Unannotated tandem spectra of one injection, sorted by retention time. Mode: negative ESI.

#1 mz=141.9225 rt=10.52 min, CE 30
high (over 30%):
99.924
mid (10 to 30%):
141.923
low (up to 10%):
100.924 / 109.933

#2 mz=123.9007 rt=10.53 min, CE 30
high (over 30%):
94.028 / 123.901
mid (10 to 30%):
66.033 / 95.012 / 96.044
low (up to 10%):
78.033 / 80.049 / 81.033 / 82.028 / 94.979 / 95.032 / 122.024

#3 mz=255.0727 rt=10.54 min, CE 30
high (over 30%):
149.023
mid (10 to 30%):
81.927 / 93.126 / 94.979 / 134.017 / 209.067 / 213.149 / 237.870

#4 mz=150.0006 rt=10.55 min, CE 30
high (over 30%):
106.003 / 118.898
mid (10 to 30%):
121.998
low (up to 10%):
59.012 / 71.012 / 89.023 / 97.987 / 101.022 / 107.006 / 108.019 / 136.014

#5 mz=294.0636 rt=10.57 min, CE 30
high (over 30%):
209.085
low (up to 10%):
61.987 / 96.958 / 210.088

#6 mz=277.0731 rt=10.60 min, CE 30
high (over 30%):
209.085
low (up to 10%):
96.959 / 121.028 / 210.088

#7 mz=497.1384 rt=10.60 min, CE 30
high (over 30%):
209.085
low (up to 10%):
96.959 / 210.089

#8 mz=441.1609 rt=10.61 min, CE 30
high (over 30%):
209.085
low (up to 10%):
96.959 / 210.088

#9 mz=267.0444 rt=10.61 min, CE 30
high (over 30%):
209.085
low (up to 10%):
96.958 / 113.023 / 134.046 / 210.088

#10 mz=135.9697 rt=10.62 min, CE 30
high (over 30%):
92.024 / 93.033 / 135.970
mid (10 to 30%):
93.044 / 99.924 / 109.003
low (up to 10%):
65.013 / 65.997 / 80.964 / 92.049 / 100.924 / 108.044

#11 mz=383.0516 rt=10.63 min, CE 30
high (over 30%):
209.085
low (up to 10%):
94.979 / 96.958 / 210.088

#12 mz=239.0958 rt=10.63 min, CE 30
high (over 30%):
239.096
mid (10 to 30%):
96.959
low (up to 10%):
116.927 / 128.063 / 142.923 / 194.905 / 200.056 / 223.026 / 230.820

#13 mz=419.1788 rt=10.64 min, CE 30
high (over 30%):
209.085
mid (10 to 30%):
61.987
low (up to 10%):
96.958 / 210.088

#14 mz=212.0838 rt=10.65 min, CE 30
high (over 30%):
98.954 / 212.084
mid (10 to 30%):
98.963
low (up to 10%):
96.959

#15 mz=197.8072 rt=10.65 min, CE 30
high (over 30%):
160.842 / 162.838 / 181.006 / 197.808
mid (10 to 30%):
72.007 / 125.015 / 151.060
low (up to 10%):
118.912 / 130.991 / 137.015 / 162.055 / 178.892

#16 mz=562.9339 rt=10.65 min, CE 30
high (over 30%):
209.085
low (up to 10%):
96.959 / 210.088 / 211.081

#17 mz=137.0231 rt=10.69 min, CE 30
high (over 30%):
93.033 / 109.003 / 137.023
mid (10 to 30%):
93.044 / 94.028
low (up to 10%):
65.997 / 92.049 / 94.036 / 99.924

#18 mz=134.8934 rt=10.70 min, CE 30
high (over 30%):
134.893
mid (10 to 30%):
92.024
low (up to 10%):
99.924

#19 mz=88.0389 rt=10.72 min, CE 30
high (over 30%):
88.039
mid (10 to 30%):
59.012
low (up to 10%):
64.078 / 71.012 / 72.991

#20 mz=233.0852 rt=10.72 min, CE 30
high (over 30%):
96.959 / 233.085

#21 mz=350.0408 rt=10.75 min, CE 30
high (over 30%):
61.987
low (up to 10%):
116.927 / 131.160 / 191.068

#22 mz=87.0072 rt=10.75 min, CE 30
high (over 30%):
87.007
low (up to 10%):
59.012 / 59.983

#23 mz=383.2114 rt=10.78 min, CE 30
high (over 30%):
383.212
low (up to 10%):
61.987 / 94.979 / 144.084 / 242.778

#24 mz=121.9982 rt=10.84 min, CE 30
high (over 30%):
94.028
mid (10 to 30%):
61.987 / 65.997 / 95.012
low (up to 10%):
66.033 / 94.979 / 95.023 / 121.999

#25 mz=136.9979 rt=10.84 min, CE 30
high (over 30%):
93.033 / 109.003
mid (10 to 30%):
93.044
low (up to 10%):
65.997 / 80.964 / 92.049 / 94.028 / 99.924

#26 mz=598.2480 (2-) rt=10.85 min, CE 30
high (over 30%):
85.028 / 101.023 / 113.023 / 540.206 / 540.708 / 861.353
mid (10 to 30%):
431.168 / 589.749 / 699.307 / 700.308 / 862.367 / 959.433 / 960.431 / 977.439

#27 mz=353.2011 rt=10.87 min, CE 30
high (over 30%):
353.200
low (up to 10%):
61.986 / 70.942 / 76.084 / 85.028 / 94.979 / 116.927 / 127.075 / 142.859 / 149.845 / 195.101 / 209.117 / 349.886

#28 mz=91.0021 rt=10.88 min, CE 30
high (over 30%):
79.946

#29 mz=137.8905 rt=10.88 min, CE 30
high (over 30%):
93.033 / 109.003 / 137.891
mid (10 to 30%):
93.044 / 94.028
low (up to 10%):
65.997 / 66.033 / 94.036 / 95.024 / 99.924 / 108.020 / 110.023 / 111.007 / 123.031

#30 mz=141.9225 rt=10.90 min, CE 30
high (over 30%):
99.924
mid (10 to 30%):
141.923
low (up to 10%):
100.925 / 109.933

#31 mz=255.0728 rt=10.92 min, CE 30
high (over 30%):
92.122 / 94.979 / 110.847 / 209.067 / 219.844

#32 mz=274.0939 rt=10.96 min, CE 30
high (over 30%):
89.023 / 116.927 / 274.094
mid (10 to 30%):
117.927 / 177.902
low (up to 10%):
58.028 / 71.012 / 80.964 / 112.039 / 118.925 / 142.050 / 202.071 / 232.082

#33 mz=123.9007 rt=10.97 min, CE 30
high (over 30%):
94.028 / 123.901
mid (10 to 30%):
66.033 / 96.044
low (up to 10%):
68.997 / 78.033 / 80.049 / 81.033 / 82.028 / 94.979 / 95.012 / 95.032 / 106.029 / 122.023

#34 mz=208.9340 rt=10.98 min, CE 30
high (over 30%):
76.968 / 94.979 / 165.128 / 191.056
mid (10 to 30%):
96.959 / 179.020
low (up to 10%):
59.012 / 70.047 / 102.956 / 107.016 / 124.039 / 163.060 / 172.958 / 181.072

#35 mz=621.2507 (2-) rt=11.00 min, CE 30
high (over 30%):
113.023 / 540.208
mid (10 to 30%):
101.023 / 120.992 / 164.958 / 165.594 / 258.131 / 283.693 / 356.575 / 538.012 / 540.707 / 644.354 / 919.259 / 959.434

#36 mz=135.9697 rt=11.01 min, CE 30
high (over 30%):
92.024 / 93.033 / 135.970
mid (10 to 30%):
93.044 / 99.924 / 109.003
low (up to 10%):
65.013 / 65.997 / 79.956 / 80.964 / 92.049 / 94.028 / 108.044

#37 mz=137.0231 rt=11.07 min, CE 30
high (over 30%):
93.033 / 109.003 / 137.023
mid (10 to 30%):
93.044 / 94.028
low (up to 10%):
65.997 / 94.036 / 99.924 / 108.044

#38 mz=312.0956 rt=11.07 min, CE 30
high (over 30%):
134.046
low (up to 10%):
59.940 / 61.987 / 117.986 / 165.005 / 282.952 / 283.811

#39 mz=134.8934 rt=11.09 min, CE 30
high (over 30%):
134.893
low (up to 10%):
92.024 / 99.925 / 107.035

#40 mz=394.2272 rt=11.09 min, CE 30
high (over 30%):
394.228
low (up to 10%):
61.986 / 67.987 / 124.006 / 124.924 / 132.060 / 356.823

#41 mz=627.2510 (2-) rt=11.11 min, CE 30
high (over 30%):
263.130 / 931.351 / 1195.489 / 1196.492
mid (10 to 30%):
113.023 / 141.091 / 755.283 / 833.326 / 834.331 / 932.354 / 1009.396 / 1197.490
low (up to 10%):
101.023 / 671.279

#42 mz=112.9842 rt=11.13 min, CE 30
high (over 30%):
68.994
low (up to 10%):
57.033 / 69.033 / 85.003 / 85.028 / 112.984

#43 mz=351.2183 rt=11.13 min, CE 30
high (over 30%):
71.012
mid (10 to 30%):
61.987
low (up to 10%):
116.927 / 191.069 / 207.103 / 351.214

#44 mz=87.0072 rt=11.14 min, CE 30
high (over 30%):
87.007
mid (10 to 30%):
59.012
low (up to 10%):
57.082 / 68.019

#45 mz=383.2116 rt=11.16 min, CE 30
high (over 30%):
383.212
low (up to 10%):
80.964 / 94.979 / 103.056 / 117.133 / 122.885

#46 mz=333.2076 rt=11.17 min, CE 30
high (over 30%):
127.075 / 154.946
mid (10 to 30%):
155.070 / 172.957
low (up to 10%):
61.987 / 109.064 / 149.096 / 177.127 / 188.119 / 193.123 / 206.131 / 287.044 / 315.199 / 333.206

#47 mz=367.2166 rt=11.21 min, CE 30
high (over 30%):
367.217
low (up to 10%):
61.986 / 82.021 / 94.979 / 117.922 / 154.861 / 205.231 / 277.923

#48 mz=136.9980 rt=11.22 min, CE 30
high (over 30%):
93.033 / 109.003
mid (10 to 30%):
93.044
low (up to 10%):
65.997 / 80.963 / 92.049 / 94.028 / 99.924

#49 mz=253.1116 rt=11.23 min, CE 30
high (over 30%):
253.112
mid (10 to 30%):
96.959
low (up to 10%):
96.007 / 209.155

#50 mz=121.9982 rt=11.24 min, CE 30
high (over 30%):
94.028
mid (10 to 30%):
61.987 / 94.979 / 95.012
low (up to 10%):
65.997 / 66.033 / 76.968 / 95.024 / 121.998

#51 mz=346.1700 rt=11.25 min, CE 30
high (over 30%):
124.006
mid (10 to 30%):
346.170

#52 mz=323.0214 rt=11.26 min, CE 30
high (over 30%):
56.012 / 56.274 / 59.343 / 61.115 / 74.743 / 90.620 / 92.671 / 119.944 / 123.249 / 180.890

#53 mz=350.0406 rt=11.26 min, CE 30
high (over 30%):
61.987
low (up to 10%):
116.927 / 191.068

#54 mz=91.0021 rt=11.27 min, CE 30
high (over 30%):
65.457 / 66.655 / 69.442 / 87.293

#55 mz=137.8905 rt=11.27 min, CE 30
high (over 30%):
93.033 / 109.003 / 137.891
mid (10 to 30%):
93.044 / 94.029 / 94.036
low (up to 10%):
65.997 / 66.033 / 68.012 / 95.023 / 99.924 / 110.006 / 111.007 / 123.031

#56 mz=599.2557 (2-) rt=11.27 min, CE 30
high (over 30%):
85.028 / 113.023 / 540.206
mid (10 to 30%):
101.023 / 430.177 / 431.163 / 489.229 / 540.706 / 699.310 / 755.279 / 781.383 / 861.354 / 961.447 / 979.449

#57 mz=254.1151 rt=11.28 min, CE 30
high (over 30%):
96.959 / 254.115
low (up to 10%):
79.956 / 98.954 / 122.974

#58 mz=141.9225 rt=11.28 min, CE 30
high (over 30%):
99.924
mid (10 to 30%):
141.923
low (up to 10%):
100.925 / 109.933

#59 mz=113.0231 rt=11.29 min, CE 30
high (over 30%):
68.994
low (up to 10%):
57.033 / 69.033 / 85.003 / 85.028 / 113.023

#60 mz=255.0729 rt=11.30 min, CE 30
high (over 30%):
94.979 / 96.958 / 198.790 / 207.778 / 209.066

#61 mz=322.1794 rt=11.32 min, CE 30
high (over 30%):
65.909 / 93.882 / 109.017 / 114.089 / 266.721 / 277.108 / 315.097

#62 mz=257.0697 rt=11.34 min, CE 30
high (over 30%):
116.927
mid (10 to 30%):
60.025 / 65.930 / 76.022

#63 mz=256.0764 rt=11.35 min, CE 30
high (over 30%):
98.954 / 116.927
mid (10 to 30%):
212.166
low (up to 10%):
67.958 / 77.103 / 108.123 / 131.047 / 204.234

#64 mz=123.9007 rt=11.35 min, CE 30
high (over 30%):
94.028 / 123.901
mid (10 to 30%):
66.033 / 95.012 / 96.044
low (up to 10%):
76.968 / 78.033 / 80.049 / 81.033 / 82.028 / 94.979 / 95.032 / 106.028 / 122.024

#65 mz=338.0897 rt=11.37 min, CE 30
high (over 30%):
253.112
low (up to 10%):
61.987 / 96.959 / 254.115

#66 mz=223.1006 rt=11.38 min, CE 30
high (over 30%):
96.959 / 223.101

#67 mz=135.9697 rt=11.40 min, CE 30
high (over 30%):
92.024 / 93.033 / 109.003 / 135.970
mid (10 to 30%):
93.044
low (up to 10%):
65.013 / 65.997 / 80.964 / 92.049 / 94.028 / 99.924 / 105.959 / 108.044

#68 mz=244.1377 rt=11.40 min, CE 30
high (over 30%):
110.023 / 154.946
mid (10 to 30%):
59.012 / 102.003 / 102.106 / 135.096 / 152.034 / 184.147 / 215.863

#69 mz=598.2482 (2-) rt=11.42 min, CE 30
high (over 30%):
85.028 / 113.023 / 203.144 / 501.211 / 589.242 / 589.746
mid (10 to 30%):
235.102 / 247.134 / 253.113 / 590.250 / 797.379 / 931.346 / 959.437 / 977.446

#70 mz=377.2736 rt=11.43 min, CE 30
high (over 30%):
61.987 / 121.932

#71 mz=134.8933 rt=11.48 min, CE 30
high (over 30%):
134.893
mid (10 to 30%):
92.024
low (up to 10%):
99.924 / 107.035

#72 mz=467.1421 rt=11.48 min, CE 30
high (over 30%):
115.919 / 116.927 / 142.943 / 206.906
low (up to 10%):
61.986 / 80.964 / 122.974 / 143.943 / 349.149 / 365.200 / 367.160

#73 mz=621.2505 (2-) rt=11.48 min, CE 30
high (over 30%):
113.023 / 589.242 / 589.743 / 1197.501 / 1198.489
mid (10 to 30%):
367.217 / 479.212 / 590.237 / 598.242 / 797.385 / 859.022 / 879.113 / 1003.419
low (up to 10%):
779.415

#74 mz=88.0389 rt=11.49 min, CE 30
high (over 30%):
88.039
low (up to 10%):
59.012 / 70.029 / 71.012 / 72.991

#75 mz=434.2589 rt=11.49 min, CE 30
high (over 30%):
434.259
low (up to 10%):
61.987 / 131.076 / 140.867 / 367.217

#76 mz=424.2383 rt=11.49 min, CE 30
high (over 30%):
424.238
mid (10 to 30%):
61.987
low (up to 10%):
97.123 / 180.139 / 416.283

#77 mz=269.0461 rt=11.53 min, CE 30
high (over 30%):
269.046
low (up to 10%):
269.213

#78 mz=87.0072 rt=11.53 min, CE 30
high (over 30%):
87.007
low (up to 10%):
50.063 / 59.012 / 59.984

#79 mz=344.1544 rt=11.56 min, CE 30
high (over 30%):
344.154
low (up to 10%):
59.982 / 69.037 / 79.956 / 209.069 / 224.052

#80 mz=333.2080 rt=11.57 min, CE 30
high (over 30%):
154.946 / 189.128 / 271.208
mid (10 to 30%):
172.957 / 175.112 / 235.134 / 287.045 / 315.198 / 333.206
low (up to 10%):
109.064 / 113.096 / 190.131 / 203.144 / 272.210

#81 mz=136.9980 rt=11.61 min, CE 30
high (over 30%):
93.033 / 109.003
mid (10 to 30%):
93.044
low (up to 10%):
65.997 / 80.964 / 94.028 / 94.036 / 99.924

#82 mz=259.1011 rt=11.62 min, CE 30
high (over 30%):
96.959
mid (10 to 30%):
259.101

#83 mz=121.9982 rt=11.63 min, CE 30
high (over 30%):
94.028
mid (10 to 30%):
61.987 / 65.997 / 95.012
low (up to 10%):
66.033 / 79.028 / 94.979 / 95.032 / 121.998

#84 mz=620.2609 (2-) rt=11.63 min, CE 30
high (over 30%):
1181.509 / 1182.511
mid (10 to 30%):
113.023 / 581.244 / 581.745 / 1183.511
low (up to 10%):
131.286 / 471.215 / 582.250 / 944.441 / 961.455 / 962.455 / 1137.514 / 1138.527

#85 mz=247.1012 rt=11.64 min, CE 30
high (over 30%):
96.959
mid (10 to 30%):
247.101

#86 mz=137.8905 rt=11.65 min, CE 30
high (over 30%):
93.033 / 109.003 / 137.891
mid (10 to 30%):
94.028
low (up to 10%):
65.997 / 66.033 / 94.036 / 95.023 / 99.924 / 108.020 / 110.006 / 111.007 / 111.019 / 123.031

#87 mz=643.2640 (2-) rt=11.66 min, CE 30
high (over 30%):
1181.510 / 1182.513 / 1241.531
mid (10 to 30%):
113.023 / 581.247 / 581.748 / 1183.514 / 1242.536
low (up to 10%):
92.672 / 131.285 / 471.213 / 961.448 / 1137.515 / 1243.519

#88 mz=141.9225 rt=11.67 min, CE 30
high (over 30%):
99.924
mid (10 to 30%):
141.923
low (up to 10%):
100.924 / 109.933

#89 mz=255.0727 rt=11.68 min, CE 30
high (over 30%):
74.023 / 211.168 / 219.845 / 237.871

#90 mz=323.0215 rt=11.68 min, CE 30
high (over 30%):
151.042 / 154.946 / 259.314 / 309.908

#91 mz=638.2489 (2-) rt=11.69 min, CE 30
high (over 30%):
1181.506 / 1241.529 / 1242.531
mid (10 to 30%):
1182.512 / 1243.532
low (up to 10%):
96.958 / 137.954 / 1183.512 / 1241.235

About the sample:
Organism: Mus musculus
Instrument: Thermo Q Exactive Orbitrap
Treatment: unilateral ischemia-reperfusion (UIR)
Method: negative mode
Material: kidney
Strain: C57BL/6
Time: day 21 after surgery
Sample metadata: surgery: UIR
Project: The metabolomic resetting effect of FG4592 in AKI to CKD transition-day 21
